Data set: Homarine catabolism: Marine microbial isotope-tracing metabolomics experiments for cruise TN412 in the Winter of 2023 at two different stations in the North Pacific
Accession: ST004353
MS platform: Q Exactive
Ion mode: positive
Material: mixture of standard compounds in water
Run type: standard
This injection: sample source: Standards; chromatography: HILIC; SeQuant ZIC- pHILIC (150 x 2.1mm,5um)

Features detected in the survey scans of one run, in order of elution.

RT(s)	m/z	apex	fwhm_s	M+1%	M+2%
72	142.123	2.6e4	10	-	-
72	89.080	2.5e4	25	-	-
73	776.231	3.2e4	5	-	-
73	101.108	2.9e4	9	-	-
73	139.018	2.8e4	10	-	-
73	506.040	2.4e4	4	-	-
74	554.176	4.6e4	8	-	-
74	628.194	4.1e4	6	-	-
75	112.174	6.4e4	9	-	-
75	371.101	3.3e4	8	-	-
75	463.131	2.9e4	7	-	-
75	96.081	1.1e5	56	-	-
75	112.050	7.5e4	10	-	-
75	297.082	5.1e4	6	-	-
75	389.112	3.7e4	11	-	-
75	708.511	3.6e4	15	-	-
76	415.211	3.9e4	26	-	-
76	112.025	2.5e4	16	-	-
77	223.064	8.3e4	9	-	-
77	319.895	2.8e4	6	-	-
78	149.060	2.6e4	5	-	-
79	212.033	9.1e4	94	-	-
79	324.217	4.7e4	19	-	-
79	112.421	4.4e4	5	-	-
79	150.027	2.8e4	30	-	-
79	244.264	2.5e4	18	-	-
79	65.027	2.5e4	74	-	-
79	288.290	2.3e4	8	-	-
80	199.181	4.5e4	90	-	-
80	110.072	3.2e4	19	-	-
80	402.016	2.6e4	12	-	-
81	163.076	3.3e4	31	-	-
81	111.067	2.4e4	10	-	-
81	335.011	2.4e4	6	-	-
82	96.045	3.1e4	16	-	-
82	115.076	2.6e4	10	-	-
83	460.269	7.8e4	28	-	-
83	112.421	4.8e4	4	-	-
83	77.039	4.5e4	16	-	-
83	134.064	3.7e4	41	-	-
83	365.207	3.2e4	33	-	-
83	160.023	2.9e4	7	-	-
83	168.069	2.8e4	28	-	-
83	304.248	2.7e4	13	-	-
84	432.238	1.2e5	17	23	-
84	279.159	6.6e4	20	-	-
84	154.086	2.7e4	6	-	-
84	125.090	2.3e4	18	-	-
85	236.113	2.8e4	11	-	-
85	172.153	2.5e4	12	-	-
86	105.045	6.6e4	92	-	-
86	167.107	2.9e4	47	-	-
86	431.385	2.8e4	15	-	-
86	257.267	2.6e4	16	-	-
87	151.112	2.8e4	7	-	-
88	177.055	4.2e4	36	-	-
88	192.138	3.4e4	15	-	-
88	335.978	3.0e4	21	-	-
88	181.122	2.4e4	6	-	-
89	236.073	5.1e4	23	-	-
89	164.136	3.5e4	37	-	-
89	211.108	2.5e4	5	-	-
90	404.207	5.3e4	11	-	-
90	223.097	4.1e4	40	-	-
90	114.113	2.8e4	27	-	-
90	506.040	2.6e4	14	-	-
91	158.154	6.6e4	18	-	-
91	313.143	3.2e4	60	-	-
91	334.944	3.0e4	20	-	-
93	62.982	1.1e5	33	-	-
93	89.060	3.2e4	38	-	-
93	107.086	3.2e4	12	-	-
94	183.078	7.4e4	9	-	-
94	180.159	6.8e4	60	-	-
95	98.985	6.9e4	13	-	-
95	112.200	4.0e4	122	-	-
95	387.180	3.9e4	23	-	-
95	362.093	3.1e4	26	-	-
96	102.128	7.3e4	20	-	-
96	226.123	4.8e4	15	-	-
96	256.133	2.9e4	13	-	-
96	114.128	2.8e4	22	-	-
96	170.027	2.7e4	6	-	-
97	186.185	3.1e4	17	-	-
98	285.181	3.4e4	38	-	-
98	193.002	3.0e4	7	-	-
98	169.122	2.6e4	17	-	-
98	181.122	2.5e4	13	-	-
98	230.140	2.4e4	31	-	-
98	246.243	2.4e4	8	-	-
98	198.185	4.8e4	49	-	-
98	69.045	3.2e4	10	-	-
98	149.060	2.8e4	15	-	-
98	401.248	2.6e4	6	-	-
98	304.249	2.6e4	14	-	-
98	234.134	2.6e4	8	-	-
98	153.091	2.5e4	7	-	-
99	172.097	6.9e4	10	-	-
99	288.013	4.2e4	14	-	-
99	97.040	3.0e4	22	-	-
99	138.066	2.9e4	12	-	-
99	172.153	2.6e4	9	-	-
99	101.108	2.6e4	14	-	-
100	73.065	6.5e4	94	-	-
100	204.087	4.5e4	6	-	-
100	288.290	2.8e4	18	-	-
100	67.030	2.6e4	7	-	-
101	294.952	8.3e4	75	-	-
101	318.028	3.5e4	17	-	-
101	139.018	3.1e4	15	-	-
101	104.037	2.9e4	18	-	-
101	116.053	2.8e4	16	-	-
102	160.097	9.3e4	8	-	-
102	183.065	4.2e4	5	-	-
102	533.443	2.8e4	7	-	-
102	265.104	2.7e4	25	-	-
102	65.027	2.6e4	17	-	-
103	112.076	3.7e4	33	-	-
104	290.269	6.8e4	52	-	-
104	341.036	3.7e4	30	-	-
104	73.077	2.8e4	15	-	-
106	235.081	6.0e4	43	-	-
106	112.024	4.0e4	24	-	-
106	87.056	3.9e4	66	-	-
106	219.047	2.9e4	11	-	-
106	708.511	2.8e4	27	-	-
106	213.160	2.7e4	8	-	-
107	250.051	5.9e4	60	-	-
107	319.055	4.8e4	46	-	-
107	150.091	2.9e4	5	-	-
107	193.002	2.7e4	6	-	-
107	262.144	2.6e4	7	-	-
108	395.239	4.2e4	12	-	-
108	362.984	3.2e4	18	-	-
109	105.070	2.6e4	21	-	-
109	102.055	2.4e4	9	-	-
109	272.970	1.6e5	89	-	-
109	261.121	3.9e4	89	-	-
109	208.935	2.9e4	40	-	-
109	155.107	2.6e4	31	-	-
111	156.991	3.3e4	5	-	-
111	245.096	2.5e4	22	-	-
112	350.181	8.6e4	17	17	-
112	332.170	5.9e4	18	-	-
112	401.248	3.4e4	16	-	-
112	243.207	2.7e4	18	-	-
113	84.064	8.2e4	50	-	-
113	193.095	6.5e4	56	-	-
113	445.165	5.1e4	34	-	-
113	178.986	2.6e4	19	-	-
114	112.421	5.3e4	6	-	-
114	116.071	2.9e4	21	-	-
114	89.060	2.7e4	17	-	-
115	97.065	2.5e4	38	-	-
116	318.028	2.9e4	14	-	-
117	130.065	6.3e4	8	-	-
117	92.058	3.1e4	33	-	-
117	125.090	2.5e4	14	-	-
118	112.174	4.1e4	6	-	-
118	95.019	2.5e4	20	-	-
118	423.183	2.4e4	8	-	-
119	112.050	6.7e4	8	-	-
119	112.024	2.9e4	10	-	-
120	81.045	1.3e5	186	-	-
120	104.037	3.3e4	11	-	-
120	112.076	2.9e4	14	-	-
120	136.112	1.5e5	9	-	-
120	226.180	4.0e4	12	-	-
120	365.207	3.7e4	50	-	-
120	84.081	2.4e4	37	-	-
121	97.076	5.1e4	6	-	-
121	262.144	3.3e4	13	-	-
122	239.149	3.5e4	29	-	-
122	97.992	3.1e4	27	-	-
123	153.139	4.3e4	45	-	-
123	164.136	3.0e4	9	-	-
123	244.191	2.7e4	9	-	-
123	124.018	2.7e4	5	-	-
124	135.102	1.3e5	7	-	-
124	117.091	5.6e4	6	-	-
124	168.069	3.3e4	45	-	-
124	141.113	2.5e4	8	-	-
125	152.128	1.0e5	7	-	-
125	112.421	5.0e4	6	-	-
125	82.053	4.9e4	28	-	-
126	293.093	4.9e4	4	-	-
126	117.066	2.8e4	21	-	-
127	520.355	1.7e5	17	-	-
127	560.263	1.5e5	19	-	-
127	771.350	4.3e4	19	-	-
127	285.181	2.5e4	7	-	-
128	583.339	1.1e5	16	36	-
128	195.123	9.0e4	6	-	-
128	234.135	5.0e4	9	-	-
128	115.095	4.9e4	22	-	-
128	157.097	2.9e4	5	-	-
129	96.081	8.9e4	13	-	-
129	423.183	3.9e4	8	-	-
129	223.096	3.1e4	20	-	-
129	215.087	2.8e4	11	-	-
